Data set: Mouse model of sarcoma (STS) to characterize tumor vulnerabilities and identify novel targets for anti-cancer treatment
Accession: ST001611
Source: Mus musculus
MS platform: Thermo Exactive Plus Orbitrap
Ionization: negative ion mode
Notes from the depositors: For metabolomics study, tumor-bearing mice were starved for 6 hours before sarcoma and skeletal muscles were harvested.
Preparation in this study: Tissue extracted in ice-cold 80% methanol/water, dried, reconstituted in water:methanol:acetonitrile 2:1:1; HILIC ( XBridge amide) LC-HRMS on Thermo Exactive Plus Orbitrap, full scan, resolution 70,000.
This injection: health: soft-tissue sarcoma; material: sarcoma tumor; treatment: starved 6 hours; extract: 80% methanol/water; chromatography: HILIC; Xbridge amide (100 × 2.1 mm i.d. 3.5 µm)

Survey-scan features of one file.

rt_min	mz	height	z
8.37	383.089	9.1e4	-
8.37	307.090	8.6e4	-
8.37	573.147	7.3e4	-
8.37	207.089	7.3e4	-
8.37	485.129	6.9e4	-
8.37	367.111	6.6e4	-
8.37	164.083	4.2e4	-
8.37	202.030	4.1e4	-
8.39	334.126	2.1e5	-
8.39	238.995	1.9e5	-
8.39	239.142	1.8e5	-
8.39	503.178	6.4e4	-
8.39	185.112	5.0e4	-
8.41	151.051	1.9e5	-
8.41	422.181	1.8e5	1
8.41	380.135	1.8e5	-
8.41	561.229	7.4e4	-
8.41	239.357	6.1e4	-
8.41	215.010	4.7e4	-
8.41	757.311	3.6e4	-
8.41	119.035	3.0e4	-
8.43	397.104	2.2e5	1
8.43	514.299	1.7e5	-
8.43	517.194	1.7e5	-
8.43	729.270	1.4e5	1
8.43	499.144	1.2e5	-
8.43	587.163	1.2e5	-
8.43	178.099	1.2e5	-
8.43	253.130	9.9e4	-
8.43	119.811	7.7e4	-
8.43	577.206	7.1e4	-
8.43	411.129	6.8e4	-
8.43	599.197	6.2e4	-
8.43	169.075	5.0e4	-
8.44	126.031	1.4e5	-
8.44	260.125	1.4e5	-
8.44	394.185	8.3e4	-
8.44	277.070	4.9e4	-
8.44	126.056	4.5e4	-
8.46	323.097	2.9e5	-
8.46	383.120	2.3e5	1
8.46	601.139	2.2e5	1
8.46	425.130	2.0e5	-
8.46	221.067	1.2e5	-
8.46	217.119	1.1e5	-
8.46	443.141	9.2e4	-
8.46	295.072	9.0e4	-
8.46	279.095	5.4e4	-
8.46	339.072	5.3e4	-
8.46	194.057	5.0e4	-
8.46	364.130	4.7e4	-
8.46	101.024	4.2e4	-
8.46	143.035	3.5e4	-
8.46	304.229	3.2e4	-
8.46	375.048	3.2e4	-
8.46	168.064	2.5e4	-
8.46	412.146	1.7e4	-
8.48	480.184	1.6e5	1
8.48	134.018	8.1e4	-
8.48	343.100	4.0e4	-
8.48	259.141	3.2e4	-
8.48	257.006	2.8e4	-
8.48	416.167	2.5e4	-
8.48	113.024	2.3e4	-
8.48	288.132	2.2e4	-
8.48	508.013	1.9e4	-
8.48	172.073	1.7e4	-
8.48	173.016	1.7e4	-
8.48	164.072	1.0e4	-
8.50	239.017	6.5e4	-
8.50	148.063	6.0e4	-
8.50	129.019	2.6e4	-
8.50	175.996	2.4e4	-
8.50	185.155	2.2e4	-
8.50	520.227	1.8e4	-
8.50	135.019	1.6e4	-
8.50	302.065	1.4e4	-
8.50	150.002	1.3e4	-
8.50	587.980	1.3e4	-
8.50	205.160	1.1e4	-
8.50	142.051	9.2e3	-
8.52	425.117	2.9e4	-
8.52	187.010	2.8e4	-
8.52	199.002	2.7e4	-
8.52	236.948	2.4e4	-
8.52	227.005	2.3e4	-
8.52	168.991	2.2e4	-
8.52	155.002	2.1e4	-
8.52	129.056	2.1e4	-
8.52	479.033	2.1e4	-
8.52	180.941	1.8e4	-
8.52	204.027	1.7e4	-
8.52	349.045	1.7e4	-
8.52	101.061	1.6e4	-
8.52	244.058	1.5e4	-
8.52	104.035	1.4e4	-
8.52	165.041	1.4e4	-
8.52	175.061	1.2e4	-
8.52	281.249	9.6e3	-
8.52	113.049	9.4e3	-
8.52	117.056	8.5e3	-
8.52	120.012	7.5e3	-
8.55	119.017	2.1e5	-
8.55	178.973	1.1e5	-
8.55	178.960	5.3e4	-
8.55	161.011	5.1e4	1
8.55	369.022	4.1e4	-
8.55	221.060	3.9e4	-
8.55	301.081	3.7e4	-
8.55	238.982	2.9e4	-
8.55	159.114	2.8e4	-
8.55	284.268	2.1e4	-
8.55	445.018	2.1e4	-
8.55	305.069	2.1e4	-
8.55	425.081	2.1e4	-
8.55	185.093	1.9e4	-
8.55	381.056	1.9e4	-
8.55	229.012	1.8e4	-
8.55	362.051	1.6e4	-
8.55	210.959	1.5e4	-
8.55	118.051	1.5e4	-
8.55	327.182	1.5e4	-
8.55	158.926	1.5e4	-
8.55	120.017	1.4e4	-
8.55	165.019	1.4e4	-
8.55	293.176	1.4e4	-
8.55	153.067	1.3e4	-
8.55	218.947	1.2e4	-
8.55	145.014	1.1e4	-
8.55	226.090	1.1e4	-
8.55	323.062	1.1e4	-
8.55	150.042	1.1e4	-
8.55	275.145	1.0e4	-
8.55	173.009	1.0e4	-
8.55	122.025	9.9e3	-
8.55	204.101	9.8e3	-
8.55	175.947	9.3e3	-
8.55	160.962	9.1e3	-
8.55	263.976	8.8e3	-
8.55	331.072	8.5e3	-
8.55	138.020	8.3e3	-
8.55	160.911	7.8e3	-
8.55	256.078	7.2e3	-
8.55	248.973	7.1e3	-
8.55	213.150	6.5e3	-
8.55	130.993	6.4e3	-
8.55	128.072	6.1e3	-
8.57	218.007	9.9e4	-
8.57	216.929	5.6e4	-
8.57	194.938	3.1e4	-
8.57	244.167	3.0e4	-
8.57	198.918	2.8e4	-
8.57	252.970	2.1e4	-
8.57	271.116	1.7e4	-
8.57	141.011	1.4e4	-
8.57	136.950	1.4e4	-
8.57	336.888	1.4e4	-
8.57	116.935	1.3e4	-
8.57	448.005	1.3e4	-
8.57	378.982	1.1e4	-
8.57	218.999	1.1e4	-
8.57	216.992	1.1e4	-
8.57	154.056	1.0e4	-
8.57	226.996	1.0e4	-
8.57	243.967	9.9e3	-
8.57	273.011	9.5e3	-
8.57	272.100	9.0e3	-
8.57	423.031	8.8e3	-
8.57	212.065	7.9e3	-
8.57	210.099	7.8e3	-
8.57	121.014	7.7e3	-
8.57	360.971	7.3e3	-
8.57	127.034	6.7e3	-
8.57	131.071	6.1e3	-
8.57	402.011	6.0e3	-
8.59	252.102	4.4e4	-
8.59	176.949	3.0e4	-
8.59	135.031	2.0e4	-
8.59	985.586	1.9e4	-
8.59	985.754	1.7e4	-
8.59	331.163	1.6e4	-
8.59	307.151	1.6e4	-
8.59	274.021	1.4e4	-
8.59	146.065	1.3e4	-
8.59	167.044	1.3e4	-
8.59	302.147	1.1e4	-
8.59	171.020	1.1e4	-
8.59	120.067	1.0e4	-
8.59	198.101	9.5e3	-
8.59	466.999	8.3e3	-
8.59	357.178	7.4e3	-
8.59	176.988	6.9e3	-
8.59	159.066	6.7e3	-
8.59	276.941	6.4e3	-
8.62	134.973	3.3e4	-
8.62	373.210	3.2e4	-
8.62	202.988	2.8e4	-
8.62	260.136	1.9e4	-
8.62	256.996	1.9e4	-
8.62	196.929	1.4e4	-
